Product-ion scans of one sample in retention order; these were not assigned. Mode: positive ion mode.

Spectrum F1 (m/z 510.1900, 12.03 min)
top (60-100%): m/z 237.079; 239.076
high (25-60%): m/z 238.080
low (0-5%): m/z 313.096; 311.098

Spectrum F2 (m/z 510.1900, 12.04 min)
top (60-100%): m/z 461.013
mid (5-25%): m/z 237.021; 239.012; 238.010

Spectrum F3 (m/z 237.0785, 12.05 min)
top (60-100%): m/z 104.099
high (25-60%): m/z 218.142; 207.142; 120.924; 124.066; 119.023; 90.950; 170.991; 191.112
mid (5-25%): m/z 177.187; 130.868

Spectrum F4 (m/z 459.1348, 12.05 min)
top (60-100%): m/z 237.079
mid (5-25%): m/z 163.061; 221.084; 355.070; 281.051; 149.045
low (0-5%): m/z 299.062; 285.010; 181.071; 239.095; 266.999; 371.065

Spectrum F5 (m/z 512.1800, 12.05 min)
top (60-100%): m/z 239.076
high (25-60%): m/z 237.079; 238.080; 240.077
mid (5-25%): m/z 241.072
low (0-5%): m/z 313.096

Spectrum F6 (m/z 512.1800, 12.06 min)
top (60-100%): m/z 463.126
mid (5-25%): m/z 239.099; 462.394; 237.107; 241.110; 240.113; 238.111
low (0-5%): m/z 461.228

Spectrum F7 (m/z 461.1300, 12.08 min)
top (60-100%): m/z 237.080; 239.076
high (25-60%): m/z 238.080; 163.061
mid (5-25%): m/z 357.067; 221.084; 165.057; 223.081; 149.045; 283.049
low (0-5%): m/z 181.071; 287.008; 281.051; 355.069; 301.060; 164.060; 356.071; 241.092

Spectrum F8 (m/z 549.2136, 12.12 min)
top (60-100%): m/z 540.896
high (25-60%): m/z 531.433
mid (5-25%): m/z 530.630; 517.499; 489.199; 461.389; 503.270; 491.272; 465.087; 419.402; 415.147; 513.333; 429.898; 532.501
low (0-5%): m/z 490.056; 501.227; 401.190; 502.476

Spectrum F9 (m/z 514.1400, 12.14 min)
top (60-100%): m/z 465.050
mid (5-25%): m/z 239.014; 464.114; 240.086; 241.123
low (0-5%): m/z 497.355; 462.976; 238.027; 496.468; 505.105; 237.097; 429.156; 242.080; 505.860

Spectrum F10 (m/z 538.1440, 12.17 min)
top (60-100%): m/z 104.107
mid (5-25%): m/z 184.073
low (0-5%): m/z 125.000

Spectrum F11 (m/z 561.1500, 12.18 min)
top (60-100%): m/z 501.331
high (25-60%): m/z 104.107; 502.336
mid (5-25%): m/z 543.478; 400.985; 449.361; 419.387; 307.263; 293.248; 525.471; 405.371; 321.278
low (0-5%): m/z 391.356; 463.373; 542.461; 417.375; 151.149; 421.335

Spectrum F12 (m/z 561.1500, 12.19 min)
top (60-100%): m/z 488.974; 504.981
high (25-60%): m/z 543.427; 501.262
mid (5-25%): m/z 542.432; 502.356; 525.404; 463.254; 417.273; 449.379; 431.281; 405.319; 419.348
low (0-5%): m/z 433.417; 524.286; 391.349; 477.322; 435.401

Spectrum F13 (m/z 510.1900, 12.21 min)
top (60-100%): m/z 237.079; 239.076
high (25-60%): m/z 238.080
low (0-5%): m/z 313.096; 311.096; 163.060

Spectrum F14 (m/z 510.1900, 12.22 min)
top (60-100%): m/z 461.119
mid (5-25%): m/z 237.062; 239.064; 238.071; 460.258
low (0-5%): m/z 313.118

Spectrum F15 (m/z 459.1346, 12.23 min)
top (60-100%): m/z 237.079
mid (5-25%): m/z 163.060; 221.084; 355.070; 281.051
low (0-5%): m/z 149.045; 181.071; 285.010; 239.095; 299.062; 266.999

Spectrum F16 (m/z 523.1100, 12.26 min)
top (60-100%): m/z 504.999; 282.971; 299.000; 280.971
high (25-60%): m/z 223.088; 300.967; 224.934; 281.975; 297.054
mid (5-25%): m/z 299.961; 490.993; 298.134; 224.018; 507.143; 402.960
low (0-5%): m/z 208.977; 285.005; 417.256

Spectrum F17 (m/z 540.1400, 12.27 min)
top (60-100%): m/z 104.107; 313.021; 380.967
high (25-60%): m/z 380.932; 226.260; 115.142

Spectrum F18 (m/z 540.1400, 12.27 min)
top (60-100%): m/z 523.072
mid (5-25%): m/z 522.396; 540.146
low (0-5%): m/z 283.095; 454.962; 491.175; 479.769; 521.278; 480.465; 327.098; 247.203

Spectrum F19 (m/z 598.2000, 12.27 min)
top (60-100%): m/z 327.093; 237.079; 281.051; 415.037
high (25-60%): m/z 299.062; 503.107; 163.060
mid (5-25%): m/z 253.074; 149.045; 341.017; 311.098; 355.070; 359.029; 221.084; 429.088; 147.066
low (0-5%): m/z 326.967; 181.071

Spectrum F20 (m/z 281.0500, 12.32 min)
top (60-100%): m/z 263.265
high (25-60%): m/z 245.125; 207.129; 206.165
mid (5-25%): m/z 223.219; 221.170; 155.116; 235.257; 211.156; 208.853; 239.124; 220.124; 111.096; 181.146; 175.095; 205.123; 123.072; 168.995

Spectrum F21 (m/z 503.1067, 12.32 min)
top (60-100%): m/z 281.051; 149.045; 299.061
high (25-60%): m/z 415.036; 344.976; 147.065; 326.965; 221.084
mid (5-25%): m/z 341.018; 359.029; 167.055; 239.095
low (0-5%): m/z 264.269; 376.291; 399.007

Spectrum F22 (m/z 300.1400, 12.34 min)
top (60-100%): m/z 283.227
high (25-60%): m/z 282.192
mid (5-25%): m/z 244.189; 154.998; 240.092; 168.065; 197.252; 229.107; 102.063; 218.073; 124.108; 243.030; 290.740; 252.109
low (0-5%): m/z 240.963; 224.045; 95.040; 159.181

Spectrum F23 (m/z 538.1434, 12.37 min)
top (60-100%): m/z 104.107
mid (5-25%): m/z 477.266; 296.773; 276.078; 521.070; 245.078; 119.924; 117.984; 94.949; 109.011

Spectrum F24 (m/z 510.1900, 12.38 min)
top (60-100%): m/z 237.079; 239.076
high (25-60%): m/z 238.080
low (0-5%): m/z 313.095; 163.061

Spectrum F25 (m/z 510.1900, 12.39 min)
top (60-100%): m/z 461.125
mid (5-25%): m/z 239.081; 237.069; 460.316; 238.097
low (0-5%): m/z 492.356; 493.400; 313.221

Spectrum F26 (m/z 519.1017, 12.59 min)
top (60-100%): m/z 415.037; 163.060
high (25-60%): m/z 344.976; 326.966; 297.046; 149.045; 281.051; 431.031
mid (5-25%): m/z 519.102; 299.062; 181.071; 237.079; 341.017; 147.066; 359.028; 357.013
low (0-5%): m/z 221.084; 167.055

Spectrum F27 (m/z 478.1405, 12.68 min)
top (60-100%): m/z 460.862
high (25-60%): m/z 429.052
mid (5-25%): m/z 459.405; 418.299
low (0-5%): m/z 349.240; 446.380; 461.535; 445.392; 419.299; 392.968; 404.273; 442.401; 297.094; 357.097; 393.944; 420.232; 441.477; 405.261

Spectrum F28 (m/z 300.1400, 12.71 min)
top (60-100%): m/z 282.224; 283.297
mid (5-25%): m/z 168.012; 258.196; 136.985; 240.137; 254.321; 272.904; 241.203; 171.169; 252.049; 224.119; 259.169; 237.927; 122.953; 212.194; 217.194; 220.213

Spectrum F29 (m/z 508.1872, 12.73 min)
top (60-100%): m/z 459.107
high (25-60%): m/z 237.073
mid (5-25%): m/z 311.088; 490.460; 489.471
low (0-5%): m/z 491.223; 457.856

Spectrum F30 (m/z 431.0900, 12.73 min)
top (60-100%): m/z 343.015; 361.026
high (25-60%): m/z 149.045
mid (5-25%): m/z 342.018; 341.017; 359.028; 360.029; 151.042; 147.065; 174.149; 431.085; 98.984; 326.983
low (0-5%): m/z 297.278; 149.062; 225.042; 150.043; 227.040

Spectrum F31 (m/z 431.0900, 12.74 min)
top (60-100%): m/z 343.004
mid (5-25%): m/z 342.040; 360.994; 341.021
low (0-5%): m/z 359.124; 360.271; 414.880; 320.991; 358.346; 297.331; 413.349; 174.111; 371.119

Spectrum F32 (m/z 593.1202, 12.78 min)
top (60-100%): m/z 163.060
high (25-60%): m/z 400.984; 371.065; 237.079
mid (5-25%): m/z 149.045; 181.071; 418.995; 221.084; 355.070; 281.051; 415.036; 489.055; 297.046; 299.061
low (0-5%): m/z 285.010; 344.976; 147.066; 431.031

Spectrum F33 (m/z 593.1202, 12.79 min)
top (60-100%): m/z 371.040; 162.988
high (25-60%): m/z 489.005
mid (5-25%): m/z 575.498; 584.877; 132.945; 574.570; 148.968; 180.969; 237.150; 415.099
low (0-5%): m/z 508.188; 533.389; 445.126; 400.989; 534.449; 458.665; 281.104

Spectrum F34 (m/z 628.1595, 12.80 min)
top (60-100%): m/z 355.070
high (25-60%): m/z 281.051; 223.065; 237.080
mid (5-25%): m/z 133.086; 610.406; 328.834; 102.091; 244.154; 285.010; 341.021; 582.377; 326.229; 146.982; 475.000; 423.377; 569.357; 400.988

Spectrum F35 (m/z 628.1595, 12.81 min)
top (60-100%): m/z 579.085; 355.041; 611.183
high (25-60%): m/z 237.057; 576.977
mid (5-25%): m/z 610.468; 371.178; 593.140; 429.059; 569.368; 578.472; 485.361
low (0-5%): m/z 609.506; 415.306; 543.076; 592.180; 445.057; 612.423

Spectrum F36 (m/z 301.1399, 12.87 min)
top (60-100%): m/z 240.191
high (25-60%): m/z 283.186
mid (5-25%): m/z 241.144; 170.959; 255.183; 227.080
low (0-5%): m/z 213.094; 273.278; 141.150; 284.251; 245.230; 150.979; 257.155; 195.096; 189.168; 123.046; 115.069

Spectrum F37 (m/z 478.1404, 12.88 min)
top (60-100%): m/z 461.079
high (25-60%): m/z 460.371
mid (5-25%): m/z 429.023; 459.303; 446.149; 349.141; 297.278; 347.185
low (0-5%): m/z 404.679; 462.079; 393.006; 405.321; 442.425; 445.285; 418.295; 396.454; 463.355

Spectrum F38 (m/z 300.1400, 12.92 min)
top (60-100%): m/z 283.172
high (25-60%): m/z 282.157
mid (5-25%): m/z 240.255; 226.062; 212.167; 222.227; 265.158; 232.248; 170.159; 255.284; 208.956; 207.098; 121.033; 147.870; 205.041
low (0-5%): m/z 241.058; 111.029; 284.104

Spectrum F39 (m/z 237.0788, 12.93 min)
top (60-100%): m/z 219.152
high (25-60%): m/z 103.983
mid (5-25%): m/z 179.088; 177.102; 195.208; 201.075; 209.127; 159.076; 163.146; 123.072; 137.131; 149.153
low (0-5%): m/z 167.131; 208.164; 171.074; 109.145; 191.088; 161.120

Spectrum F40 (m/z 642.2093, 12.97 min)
top (60-100%): m/z 355.070
high (25-60%): m/z 237.079
mid (5-25%): m/z 281.052; 285.010; 299.063; 341.018; 359.028; 223.064; 266.998; 149.045; 429.088
low (0-5%): m/z 225.045; 499.509; 498.153; 176.144; 134.005; 499.948; 387.835

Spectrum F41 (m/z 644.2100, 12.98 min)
top (60-100%): m/z 595.055
high (25-60%): m/z 373.081; 357.023
mid (5-25%): m/z 371.080; 447.117; 355.102; 609.170; 593.893; 372.101; 356.124; 222.979; 445.166; 225.094; 579.115; 446.186
low (0-5%): m/z 431.256; 592.750; 608.136

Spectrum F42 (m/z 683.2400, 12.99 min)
top (60-100%): m/z 665.544; 674.832; 609.158; 567.004; 625.381; 340.337
high (25-60%): m/z 598.016; 512.395; 584.282; 562.769; 208.979; 453.906; 647.130; 535.224; 371.215; 461.187; 369.185; 400.432

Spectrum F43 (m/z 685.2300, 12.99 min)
top (60-100%): m/z 668.532; 667.552
high (25-60%): m/z 570.623; 600.029; 600.914
mid (5-25%): m/z 625.527; 622.463; 649.451; 666.411; 676.424; 638.455; 416.235; 327.240; 221.113; 321.154; 555.322; 561.233; 495.376

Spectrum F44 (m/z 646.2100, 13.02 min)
top (60-100%): m/z 597.127
high (25-60%): m/z 596.447; 356.942; 449.034; 374.965
mid (5-25%): m/z 373.005; 358.947; 611.127; 358.008; 374.063; 225.076; 447.027; 580.936; 448.034; 595.103; 372.017; 356.091; 371.084

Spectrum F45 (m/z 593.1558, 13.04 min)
top (60-100%): m/z 354.962
high (25-60%): m/z 370.983
mid (5-25%): m/z 584.795; 575.346; 162.917; 577.133
low (0-5%): m/z 574.386; 576.442; 507.874; 488.978; 280.993; 535.009; 533.240; 237.014; 531.367

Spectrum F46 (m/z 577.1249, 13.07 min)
top (60-100%): m/z 221.084; 355.069; 400.984; 149.045
high (25-60%): m/z 281.051; 299.062; 239.095; 285.009; 415.037
mid (5-25%): m/z 147.066; 418.994; 344.975; 266.999; 326.967; 225.042; 167.056; 542.564
low (0-5%): m/z 194.158

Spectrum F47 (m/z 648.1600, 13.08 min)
top (60-100%): m/z 599.040
high (25-60%): m/z 359.032; 375.047
mid (5-25%): m/z 373.091; 587.559; 597.716; 629.618; 374.099; 377.177; 358.093; 630.524; 357.038; 359.924; 224.812; 588.267; 355.070; 616.148; 361.260

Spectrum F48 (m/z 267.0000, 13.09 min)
top (60-100%): m/z 266.999
low (0-5%): m/z 145.104; 250.968; 129.073; 169.085

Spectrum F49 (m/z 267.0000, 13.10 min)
top (60-100%): m/z 249.157
high (25-60%): m/z 176.020; 231.143; 169.091; 210.995; 177.114
mid (5-25%): m/z 209.131; 155.072; 221.036; 128.991; 250.138; 207.145; 125.072; 123.059; 179.123; 181.068; 189.182; 100.074

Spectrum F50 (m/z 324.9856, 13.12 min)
top (60-100%): m/z 324.986
low (0-5%): m/z 309.960

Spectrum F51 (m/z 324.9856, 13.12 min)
top (60-100%): m/z 307.264
high (25-60%): m/z 306.308; 267.230
mid (5-25%): m/z 265.302; 279.340; 282.317; 283.288; 137.037; 151.032; 288.196; 251.082; 252.962; 193.061; 219.198; 239.221; 293.216; 181.191; 268.084

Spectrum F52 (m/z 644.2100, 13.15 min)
top (60-100%): m/z 594.984
mid (5-25%): m/z 373.045; 357.060; 371.098; 447.038; 372.089; 355.065; 609.160; 446.062; 223.034; 356.148
low (0-5%): m/z 225.060; 593.455; 579.077; 578.336; 223.973

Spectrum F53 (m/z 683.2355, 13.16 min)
top (60-100%): m/z 665.437; 627.301
high (25-60%): m/z 598.568; 617.354; 268.974
mid (5-25%): m/z 395.179; 422.752; 597.250; 584.717; 339.322; 666.628; 393.005; 404.345; 359.192; 625.650; 518.296; 595.014; 623.683

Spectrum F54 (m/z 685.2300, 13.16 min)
top (60-100%): m/z 667.445
high (25-60%): m/z 668.496
mid (5-25%): m/z 454.209; 549.046; 676.434; 543.508; 664.960; 520.570; 609.256; 592.044; 600.408; 430.068; 597.032; 629.327; 613.145; 195.085; 453.399; 654.630

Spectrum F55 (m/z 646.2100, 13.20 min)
top (60-100%): m/z 597.089
high (25-60%): m/z 373.117; 611.084
mid (5-25%): m/z 375.231; 359.179; 357.060; 447.065; 629.318; 449.084; 374.034; 356.151; 581.086; 627.490; 628.519; 224.861; 637.948; 511.067; 546.862

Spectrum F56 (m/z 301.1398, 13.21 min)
top (60-100%): m/z 301.138; 240.207
mid (5-25%): m/z 283.328; 284.246; 259.149
low (0-5%): m/z 122.987; 245.305; 106.139; 243.297; 255.158; 165.027; 241.243; 199.107; 170.171; 177.113; 171.102; 187.157; 197.108

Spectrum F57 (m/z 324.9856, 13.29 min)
top (60-100%): m/z 307.202
mid (5-25%): m/z 289.220; 306.244; 267.288; 265.199; 279.275; 237.161; 211.151; 137.067; 308.244; 283.144; 266.069; 247.110; 109.089; 179.203; 297.328; 263.252; 250.958

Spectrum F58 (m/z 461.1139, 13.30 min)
top (60-100%): m/z 237.079; 357.046; 255.119; 387.169
high (25-60%): m/z 239.076; 238.079; 123.116; 329.157; 137.057; 368.690; 273.250; 244.205; 215.059; 341.006; 295.107; 199.776; 166.843; 361.087

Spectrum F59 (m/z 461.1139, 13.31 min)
top (60-100%): m/z 428.963
high (25-60%): m/z 443.211; 356.979
mid (5-25%): m/z 405.180; 306.224; 387.215; 442.365; 415.117; 239.023; 237.080; 419.241; 444.125; 403.105; 401.362; 373.236; 404.213; 305.145; 400.427

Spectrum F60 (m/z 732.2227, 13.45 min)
top (60-100%): m/z 184.073; 237.078
high (25-60%): m/z 355.073; 341.015; 281.051
mid (5-25%): m/z 422.050; 428.888; 268.297; 641.569; 322.722; 385.131; 268.179; 502.046; 264.822; 657.771

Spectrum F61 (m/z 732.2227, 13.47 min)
top (60-100%): m/z 237.014; 682.985; 697.150; 371.052
high (25-60%): m/z 429.034; 355.007; 651.023; 714.613; 311.135
mid (5-25%): m/z 445.039; 715.481; 671.681; 696.527; 646.958; 297.119; 672.605; 503.145; 669.153

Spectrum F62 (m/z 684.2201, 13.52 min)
top (60-100%): m/z 578.978
high (25-60%): m/z 634.979; 561.027
mid (5-25%): m/z 563.059; 667.568; 371.249; 429.116; 666.604
low (0-5%): m/z 599.010; 569.406; 626.479; 505.172; 665.554; 459.363; 327.196; 357.094; 341.040; 239.172

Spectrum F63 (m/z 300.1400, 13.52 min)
top (60-100%): m/z 283.104
high (25-60%): m/z 282.126
mid (5-25%): m/z 240.169; 176.978; 167.985; 136.108; 264.315; 223.950; 257.124; 184.099; 205.063; 215.030; 92.941
low (0-5%): m/z 229.161; 162.060; 154.997; 200.034; 152.980

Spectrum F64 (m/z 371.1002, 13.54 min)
top (60-100%): m/z 285.009; 355.070
high (25-60%): m/z 266.999
mid (5-25%): m/z 281.051; 299.061; 149.045
low (0-5%): m/z 339.038; 268.978

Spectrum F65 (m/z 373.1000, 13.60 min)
top (60-100%): m/z 357.068; 287.007
high (25-60%): m/z 268.996
mid (5-25%): m/z 285.009; 286.009; 267.000; 283.047; 301.060; 268.001; 341.039
low (0-5%): m/z 149.046; 270.972; 281.052; 244.160; 200.110

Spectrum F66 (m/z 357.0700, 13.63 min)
top (60-100%): m/z 357.068
high (25-60%): m/z 287.007; 268.996
mid (5-25%): m/z 286.010; 285.009; 267.999; 266.999
low (0-5%): m/z 341.037; 270.975; 91.057

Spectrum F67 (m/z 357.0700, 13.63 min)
top (60-100%): m/z 269.016
high (25-60%): m/z 287.150; 268.069
mid (5-25%): m/z 341.130; 267.022; 286.179; 271.011; 339.359; 285.113
low (0-5%): m/z 270.050; 340.184; 265.309; 287.997; 225.115

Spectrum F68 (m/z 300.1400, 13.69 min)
top (60-100%): m/z 283.169; 282.133
high (25-60%): m/z 259.052; 240.069
mid (5-25%): m/z 222.210; 212.984; 241.867; 194.162; 157.007; 214.852; 205.097; 263.958; 248.278; 272.132
low (0-5%): m/z 268.062; 169.120; 244.204; 211.952

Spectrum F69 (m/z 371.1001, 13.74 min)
top (60-100%): m/z 285.010; 355.070; 266.999
mid (5-25%): m/z 281.051; 299.062; 149.045
low (0-5%): m/z 339.037; 268.977

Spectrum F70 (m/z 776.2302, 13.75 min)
top (60-100%): m/z 184.073
high (25-60%): m/z 355.070
mid (5-25%): m/z 281.051; 341.017; 439.285; 285.010; 359.028; 299.061; 223.063; 149.044; 429.090; 225.041
low (0-5%): m/z 131.866; 513.288; 166.960; 231.861; 519.576; 260.276

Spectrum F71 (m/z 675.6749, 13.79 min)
top (60-100%): m/z 338.342
high (25-60%): m/z 321.315; 184.073; 303.305
mid (5-25%): m/z 97.101; 111.118; 618.843; 135.116; 630.579; 489.518; 629.049; 369.130; 329.759; 481.720; 361.876; 478.702; 374.245; 602.481

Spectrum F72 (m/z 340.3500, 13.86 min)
top (60-100%): m/z 323.327
high (25-60%): m/z 305.301
mid (5-25%): m/z 322.340; 304.352
low (0-5%): m/z 284.331; 270.241; 213.178; 242.221

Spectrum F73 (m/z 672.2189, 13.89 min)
top (60-100%): m/z 237.079; 355.070
high (25-60%): m/z 163.060; 327.093
mid (5-25%): m/z 311.098; 281.051; 221.084; 299.061; 149.045; 415.037; 400.984; 181.071; 285.010
low (0-5%): m/z 225.042; 239.095; 297.046; 341.017; 489.056

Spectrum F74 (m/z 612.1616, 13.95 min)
top (60-100%): m/z 355.070; 281.051
high (25-60%): m/z 223.064; 299.061
mid (5-25%): m/z 225.043; 297.082; 285.009; 266.999; 207.032
low (0-5%): m/z 371.101

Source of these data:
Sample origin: Homo sapiens
MS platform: LTQ Velos ETD
Run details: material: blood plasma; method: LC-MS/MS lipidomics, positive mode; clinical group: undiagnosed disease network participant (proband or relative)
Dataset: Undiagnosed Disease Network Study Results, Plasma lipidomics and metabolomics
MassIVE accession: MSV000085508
